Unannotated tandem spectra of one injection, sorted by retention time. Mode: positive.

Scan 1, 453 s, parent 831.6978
{"mzs": [283.264, 284.268, 285.268, 311.295, 312.299, 327.288, 419.226, 450.233, 461.214, 521.269, 548.251, 549.246, 550.253, 827.547, 828.553, 829.562],
 "intensities": [100, 16, 2, 84, 14, 2, 2, 1, 1, 1, 2, 1, 2, 2, 1, 1]}

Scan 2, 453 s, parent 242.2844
{"mzs": [85.100, 89.061, 199.187, 200.212, 242.286],
 "intensities": [16, 7, 5, 7, 100]}

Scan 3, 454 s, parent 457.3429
{"mzs": [98.983, 122.100, 197.062, 228.095, 235.170, 261.223, 284.814, 289.152, 319.217, 331.160, 337.235, 436.422, 437.300, 454.351, 455.331, 457.346],
 "intensities": [8, 4, 4, 6, 7, 6, 8, 6, 4, 5, 5, 19, 6, 7, 2, 100]}

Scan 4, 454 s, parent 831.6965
{"mzs": [117.091, 283.265, 284.266, 285.270, 311.296, 312.300, 313.300, 548.239, 827.540, 828.548],
 "intensities": [1, 100, 11, 2, 79, 14, 2, 1, 1, 2]}

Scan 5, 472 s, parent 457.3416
{"mzs": [135.124, 187.113, 207.129, 209.151, 220.206, 226.219, 260.105, 264.849, 276.067, 282.072, 369.218, 436.412, 455.347, 457.336],
 "intensities": [11, 8, 8, 7, 5, 3, 8, 6, 8, 11, 6, 11, 11, 100]}

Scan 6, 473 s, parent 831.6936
{"mzs": [283.263, 284.268, 285.267, 311.295, 312.298, 313.302, 549.249, 550.254, 828.545],
 "intensities": [100, 20, 1, 87, 19, 2, 2, 1, 1]}

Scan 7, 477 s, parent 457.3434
{"mzs": [83.084, 138.125, 146.104, 177.092, 184.130, 188.028, 235.143, 247.238, 268.296, 273.093, 279.269, 289.157, 292.122, 389.113, 409.426, 438.410, 439.947, 445.129, 452.402, 454.435, 455.383, 457.342],
 "intensities": [8, 7, 7, 14, 11, 8, 8, 5, 8, 9, 8, 5, 5, 9, 7, 8, 7, 7, 4, 7, 5, 100]}

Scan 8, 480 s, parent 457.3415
{"mzs": [98.982, 117.070, 133.099, 161.139, 185.129, 185.998, 189.156, 203.180, 217.197, 257.219, 259.248, 357.348, 371.980, 386.381, 436.159, 436.410, 438.419, 452.551, 457.346],
 "intensities": [9, 7, 7, 7, 7, 5, 5, 5, 7, 5, 8, 9, 5, 6, 7, 5, 7, 5, 100]}

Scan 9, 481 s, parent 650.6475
{"mzs": [79.056, 83.051, 107.089, 217.134, 252.271, 253.271, 264.034, 264.271, 265.272, 266.276, 282.281, 283.290, 292.303, 308.262, 614.631, 615.629, 632.636, 633.637, 634.645, 646.915, 647.445, 648.611],
 "intensities": [2, 2, 2, 2, 9, 2, 2, 100, 21, 3, 18, 4, 2, 2, 11, 4, 34, 17, 7, 2, 3, 2]}

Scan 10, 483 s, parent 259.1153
{"mzs": [84.051, 219.864, 240.231, 257.268, 259.114],
 "intensities": [4, 7, 5, 10, 100]}

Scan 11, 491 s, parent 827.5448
{"mzs": [283.264, 284.267, 311.296, 312.298, 391.192, 405.210, 419.224, 433.209, 447.222, 448.224, 461.198, 475.209, 476.212, 521.261, 522.259, 534.222, 547.230, 548.247, 549.250, 550.254, 551.260, 827.544],
 "intensities": [100, 9, 96, 13, 4, 5, 7, 8, 6, 5, 6, 15, 5, 12, 4, 4, 6, 14, 62, 22, 9, 51]}

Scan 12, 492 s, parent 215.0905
{"mzs": [102.000, 111.933, 215.088],
 "intensities": [12, 6, 100]}

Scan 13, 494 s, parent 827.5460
{"mzs": [283.264, 311.294, 405.205, 406.205, 419.219, 420.227, 421.234, 433.209, 447.214, 448.218, 449.231, 461.199, 475.214, 476.215, 477.227, 521.259, 548.242, 549.248, 550.254, 551.262, 552.262, 827.545],
 "intensities": [82, 50, 13, 10, 15, 9, 20, 8, 19, 11, 8, 9, 20, 14, 7, 32, 33, 100, 39, 15, 8, 84]}

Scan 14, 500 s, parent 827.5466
{"mzs": [283.262, 375.167, 405.205, 417.173, 419.183, 419.224, 421.238, 433.202, 447.222, 461.195, 475.213, 476.213, 477.228, 493.256, 521.258, 522.250, 534.240, 548.241, 549.250, 550.253, 551.260, 827.547],
 "intensities": [12, 8, 12, 8, 8, 15, 13, 17, 21, 15, 25, 17, 9, 11, 40, 12, 8, 47, 100, 47, 23, 76]}

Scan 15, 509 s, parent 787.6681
{"mzs": [85.103, 95.087, 184.074, 283.265, 284.268, 285.276, 297.277, 311.296, 312.298, 313.305, 327.294],
 "intensities": [2, 1, 1, 100, 16, 2, 1, 89, 17, 2, 1]}

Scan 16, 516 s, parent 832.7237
{"mzs": [117.093, 175.134, 244.178, 283.268, 309.285, 311.300, 312.299, 376.174, 420.229, 449.226, 463.217, 502.713, 521.267, 523.259, 549.250, 550.256, 551.263, 633.454, 828.548, 829.559, 830.556, 832.730],
 "intensities": [6, 3, 3, 10, 3, 20, 7, 3, 5, 3, 3, 3, 3, 8, 4, 12, 12, 3, 6, 13, 6, 100]}

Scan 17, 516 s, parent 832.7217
{"mzs": [87.043, 117.091, 129.096, 176.135, 202.147, 206.824, 283.261, 284.265, 285.268, 311.297, 312.296, 476.216, 488.302, 533.250, 549.253, 550.255, 551.265, 787.671, 828.549, 829.558, 830.565, 832.724],
 "intensities": [3, 3, 2, 2, 2, 3, 19, 3, 3, 19, 8, 2, 2, 3, 2, 13, 4, 2, 11, 12, 2, 100]}

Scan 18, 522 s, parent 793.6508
{"mzs": [283.263, 284.268, 285.269, 286.268, 311.296, 312.298, 313.301, 314.302, 789.704, 790.706, 793.653],
 "intensities": [7, 6, 4, 1, 8, 9, 5, 1, 1, 1, 100]}

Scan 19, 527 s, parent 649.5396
{"mzs": [87.002, 117.092, 123.114, 147.118, 198.106, 211.037, 215.157, 230.048, 252.281, 262.255, 264.272, 268.301, 280.266, 280.306, 283.263, 309.288, 425.390, 618.628, 632.629, 642.118, 647.425, 649.539],
 "intensities": [3, 3, 3, 2, 3, 3, 2, 3, 6, 3, 8, 2, 4, 4, 10, 7, 3, 3, 12, 2, 11, 100]}

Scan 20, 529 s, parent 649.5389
{"mzs": [87.046, 93.072, 99.084, 122.011, 193.075, 248.242, 262.258, 264.267, 283.266, 284.302, 292.125, 309.276, 328.867, 349.264, 412.417, 427.288, 630.621, 632.643, 647.399, 647.440, 647.517, 649.536],
 "intensities": [4, 2, 3, 3, 3, 4, 2, 5, 8, 3, 3, 11, 2, 3, 2, 2, 6, 4, 4, 6, 3, 100]}

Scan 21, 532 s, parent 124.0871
{"mzs": [83.062, 124.088],
 "intensities": [5, 100]}

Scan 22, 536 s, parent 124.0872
{"mzs": [123.089, 123.119, 123.966, 124.087, 124.127],
 "intensities": [26, 10, 10, 100, 5]}

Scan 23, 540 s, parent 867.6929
{"mzs": [99.084, 115.106, 284.264, 297.281, 298.284, 299.293, 311.297, 312.302, 313.310, 436.682, 445.203, 459.232, 461.232, 490.216, 519.265, 533.260, 593.275, 616.431, 840.215, 863.737, 864.780, 867.693],
 "intensities": [1, 1, 1, 5, 3, 1, 6, 4, 1, 1, 1, 1, 1, 1, 1, 2, 3, 1, 1, 3, 1, 100]}

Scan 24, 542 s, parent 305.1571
{"mzs": [149.133, 188.107, 197.151, 303.137, 303.298],
 "intensities": [43, 45, 46, 100, 71]}

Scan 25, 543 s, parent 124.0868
{"mzs": [83.060, 124.086],
 "intensities": [12, 100]}

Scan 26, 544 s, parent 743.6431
{"mzs": [95.084, 283.264, 284.268, 285.267, 311.296, 312.298, 313.303],
 "intensities": [1, 92, 17, 2, 100, 18, 2]}

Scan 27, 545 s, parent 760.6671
{"mzs": [85.096, 95.086, 109.099, 167.140, 189.090, 239.241, 283.227, 283.265, 283.858, 284.206, 284.268, 285.268, 311.295, 312.299, 313.265, 313.302, 481.351, 509.380, 694.322, 725.194, 743.635, 760.666],
 "intensities": [2, 1, 1, 1, 2, 1, 3, 98, 1, 1, 20, 2, 100, 26, 1, 2, 3, 2, 1, 1, 1, 22]}

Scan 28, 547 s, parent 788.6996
{"mzs": [103.041, 116.063, 119.086, 133.103, 171.078, 186.101, 186.127, 197.073, 206.145, 215.157, 235.087, 271.147, 283.262, 311.296, 312.296, 374.256, 420.247, 466.139, 540.188, 762.997, 786.692, 788.700],
 "intensities": [3, 3, 3, 3, 3, 3, 5, 3, 5, 4, 4, 4, 16, 38, 3, 3, 4, 3, 3, 3, 3, 100]}

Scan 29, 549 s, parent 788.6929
{"mzs": [89.061, 105.056, 115.074, 125.086, 185.079, 227.199, 228.215, 242.289, 249.125, 283.263, 285.281, 309.277, 311.294, 312.300, 337.317, 450.074, 524.321, 689.475, 784.586, 786.670, 786.703, 788.696],
 "intensities": [2, 2, 2, 2, 2, 2, 2, 2, 2, 7, 2, 4, 15, 4, 2, 2, 2, 2, 2, 2, 2, 100]}

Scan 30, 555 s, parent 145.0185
{"mzs": [121.996, 123.999, 131.994, 132.986, 145.018],
 "intensities": [100, 4, 11, 2, 23]}

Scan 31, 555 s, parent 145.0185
{"mzs": [103.982, 120.989, 121.996, 123.997, 126.945, 131.997, 145.019],
 "intensities": [6, 3, 100, 4, 2, 19, 15]}

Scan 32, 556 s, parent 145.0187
{"mzs": [121.997, 123.980, 123.996, 131.993, 145.018],
 "intensities": [100, 7, 7, 16, 32]}

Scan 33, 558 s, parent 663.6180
{"mzs": [118.103, 147.155, 251.115, 283.336, 311.376, 327.164, 328.160, 383.190, 383.239, 383.328, 384.241, 439.315, 440.318, 495.389, 496.386, 497.392, 551.470, 552.477, 607.542, 608.549, 609.531, 663.619],
 "intensities": [7, 13, 13, 7, 7, 40, 11, 12, 68, 7, 25, 100, 39, 100, 37, 7, 61, 14, 78, 49, 12, 92]}

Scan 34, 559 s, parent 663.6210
{"mzs": [99.007, 196.892, 251.109, 265.305, 327.161, 328.164, 383.231, 384.225, 439.313, 440.321, 495.388, 495.470, 496.400, 551.467, 552.472, 603.719, 606.531, 607.543, 608.537, 609.549, 661.628, 663.620],
 "intensities": [5, 4, 17, 6, 50, 9, 33, 4, 50, 16, 44, 4, 22, 32, 16, 5, 6, 65, 32, 10, 4, 100]}

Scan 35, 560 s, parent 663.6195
{"mzs": [147.154, 153.108, 171.131, 171.181, 215.081, 251.110, 279.305, 327.157, 328.154, 383.233, 384.240, 385.414, 439.312, 440.306, 495.391, 496.391, 551.473, 552.475, 607.542, 608.544, 646.772, 663.617],
 "intensities": [14, 8, 13, 7, 14, 16, 8, 46, 12, 25, 21, 11, 75, 8, 74, 17, 34, 28, 40, 20, 17, 100]}

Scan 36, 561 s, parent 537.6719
{"mzs": [95.107, 101.095, 138.168, 154.115, 169.149, 174.191, 179.016, 183.165, 254.312, 280.975, 282.353, 283.356, 284.074, 298.357, 519.672, 537.672],
 "intensities": [2, 3, 2, 2, 2, 2, 2, 2, 2, 2, 100, 14, 1, 2, 1, 43]}

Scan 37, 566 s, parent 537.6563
{"mzs": [82.093, 107.109, 114.119, 134.094, 140.085, 254.316, 265.305, 271.335, 280.326, 282.343, 283.345, 284.718, 292.297, 293.982, 298.345, 299.374, 300.374, 300.734, 327.394, 520.649, 535.608, 537.655],
 "intensities": [1, 1, 1, 2, 1, 1, 1, 1, 1, 100, 14, 1, 1, 1, 1, 65, 12, 1, 1, 2, 1, 49]}

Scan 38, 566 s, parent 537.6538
{"mzs": [109.124, 282.343, 283.347, 284.351, 299.373, 537.656],
 "intensities": [1, 100, 24, 2, 57, 46]}

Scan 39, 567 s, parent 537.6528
{"mzs": [81.089, 254.306, 282.342, 283.345, 284.347, 299.372, 300.374, 310.381, 519.635, 537.653],
 "intensities": [2, 1, 100, 17, 2, 63, 9, 2, 2, 60]}

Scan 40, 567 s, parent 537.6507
{"mzs": [282.340, 283.345, 284.351, 299.370, 300.373, 301.374, 310.375, 520.637, 537.650],
 "intensities": [100, 18, 1, 56, 6, 1, 2, 1, 49]}

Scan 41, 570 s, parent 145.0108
{"mzs": [121.990, 132.681, 145.008],
 "intensities": [100, 11, 15]}

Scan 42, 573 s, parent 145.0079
{"mzs": [121.987, 123.849, 131.985, 145.006],
 "intensities": [100, 3, 11, 23]}

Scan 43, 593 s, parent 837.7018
{"mzs": [311.303, 312.309, 313.313, 553.430, 834.763, 837.703],
 "intensities": [3, 3, 1, 1, 1, 100]}

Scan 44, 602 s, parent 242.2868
{"mzs": [85.099, 113.134, 181.033, 221.892, 242.283],
 "intensities": [12, 9, 12, 6, 100]}

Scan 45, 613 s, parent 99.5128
{"mzs": [87.004, 88.006, 90.947, 97.011, 97.089, 97.135, 98.011],
 "intensities": [58, 43, 9, 100, 5, 5, 17]}

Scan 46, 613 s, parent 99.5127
{"mzs": [82.997, 87.004, 88.004, 89.002, 90.944, 96.008, 97.009, 98.009],
 "intensities": [10, 67, 40, 9, 5, 57, 100, 46]}

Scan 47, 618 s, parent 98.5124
{"mzs": [74.955, 84.947, 86.007, 87.002, 96.010, 97.011],
 "intensities": [14, 5, 10, 43, 100, 27]}

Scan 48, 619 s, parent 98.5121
{"mzs": [87.004, 95.008, 95.112, 96.009, 97.008],
 "intensities": [71, 20, 16, 100, 18]}

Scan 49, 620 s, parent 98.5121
{"mzs": [77.998, 79.019, 86.009, 87.004, 90.947, 95.013, 96.009],
 "intensities": [11, 13, 16, 73, 7, 26, 100]}

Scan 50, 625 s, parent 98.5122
{"mzs": [86.007, 87.005, 87.043, 87.111, 90.947, 95.009, 95.989, 96.010],
 "intensities": [10, 37, 10, 14, 10, 20, 13, 100]}

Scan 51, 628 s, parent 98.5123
{"mzs": [83.941, 84.041, 85.871, 86.005, 87.004, 90.947, 95.012, 96.010, 97.010],
 "intensities": [7, 22, 13, 14, 32, 15, 94, 100, 15]}

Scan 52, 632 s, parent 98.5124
{"mzs": [74.951, 77.998, 87.004, 90.946, 95.011, 96.009],
 "intensities": [12, 12, 41, 18, 23, 100]}

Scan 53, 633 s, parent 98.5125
{"mzs": [86.009, 87.005, 95.012, 96.010],
 "intensities": [29, 31, 21, 100]}

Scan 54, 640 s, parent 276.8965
{"mzs": [127.864, 160.910, 169.932, 180.891, 186.934, 194.874, 196.898, 201.925, 203.939, 204.948, 205.912, 211.927, 213.881, 213.923, 214.937, 226.890, 231.937, 236.941, 253.880, 256.165, 266.908, 275.106],
 "intensities": [19, 11, 29, 24, 14, 11, 12, 25, 28, 21, 13, 14, 12, 100, 13, 12, 36, 23, 31, 12, 14, 12]}

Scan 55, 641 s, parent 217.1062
{"mzs": [114.972, 152.986, 162.010, 171.942, 177.983, 183.013, 193.991, 202.967, 204.121, 208.247, 217.104],
 "intensities": [10, 8, 10, 10, 9, 12, 40, 10, 16, 4, 100]}

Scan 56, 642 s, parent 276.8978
{"mzs": [160.968, 168.929, 169.935, 183.910, 186.933, 196.084, 201.923, 203.936, 209.892, 211.955, 213.923, 215.891, 219.929, 220.936, 225.875, 225.915, 226.892, 231.933, 248.951, 252.969, 253.891, 254.957],
 "intensities": [12, 33, 45, 28, 22, 12, 12, 82, 12, 12, 100, 14, 11, 12, 12, 13, 15, 59, 11, 11, 21, 20]}

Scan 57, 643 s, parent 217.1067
{"mzs": [81.072, 90.971, 114.970, 131.978, 134.959, 140.998, 149.960, 151.925, 151.939, 152.012, 153.954, 169.953, 171.106, 175.977, 179.116, 186.963, 190.018, 192.972, 193.008, 205.937, 211.012, 217.105],
 "intensities": [14, 8, 11, 9, 10, 9, 7, 11, 10, 9, 6, 9, 7, 17, 10, 6, 8, 6, 7, 6, 9, 100]}

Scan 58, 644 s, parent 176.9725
{"mzs": [74.948, 89.940, 90.973, 114.972, 123.946, 125.002, 125.961, 126.961, 130.012, 131.978, 133.982, 135.942, 146.965, 147.961, 153.953, 155.962, 158.957, 164.970, 165.981, 166.990, 169.977, 176.975],
 "intensities": [17, 15, 10, 100, 11, 11, 20, 15, 10, 16, 13, 16, 29, 12, 50, 11, 17, 11, 13, 12, 15, 79]}

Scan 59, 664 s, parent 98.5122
{"mzs": [77.998, 87.004, 87.090, 95.014, 96.009],
 "intensities": [9, 94, 13, 14, 100]}

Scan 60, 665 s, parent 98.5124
{"mzs": [77.001, 85.994, 87.004, 90.947, 91.097, 95.011, 95.090, 96.009],
 "intensities": [13, 20, 40, 8, 13, 42, 14, 100]}

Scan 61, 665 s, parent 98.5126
{"mzs": [87.005, 90.949, 95.010, 95.993, 96.010, 97.012],
 "intensities": [67, 6, 9, 14, 100, 10]}

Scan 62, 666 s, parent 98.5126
{"mzs": [74.954, 77.997, 84.948, 86.005, 87.004, 88.023, 90.949, 95.011, 95.905, 96.009],
 "intensities": [5, 6, 3, 7, 53, 6, 5, 25, 5, 100]}

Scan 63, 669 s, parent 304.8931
{"mzs": [127.865, 127.886, 161.868, 181.891, 188.871, 198.896, 201.888, 213.890, 215.898, 217.048, 226.892, 239.881, 243.903, 251.892, 253.880, 254.886, 263.901, 276.894, 280.873, 281.884, 298.886, 303.142],
 "intensities": [14, 15, 16, 20, 16, 22, 21, 34, 19, 14, 77, 14, 23, 27, 100, 26, 45, 45, 21, 19, 20, 45]}

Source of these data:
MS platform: maXis
Study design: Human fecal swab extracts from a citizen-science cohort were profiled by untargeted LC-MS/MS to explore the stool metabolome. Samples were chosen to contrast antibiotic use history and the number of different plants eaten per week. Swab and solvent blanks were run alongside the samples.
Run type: blank
Project: AMG 500 09202016
Tags: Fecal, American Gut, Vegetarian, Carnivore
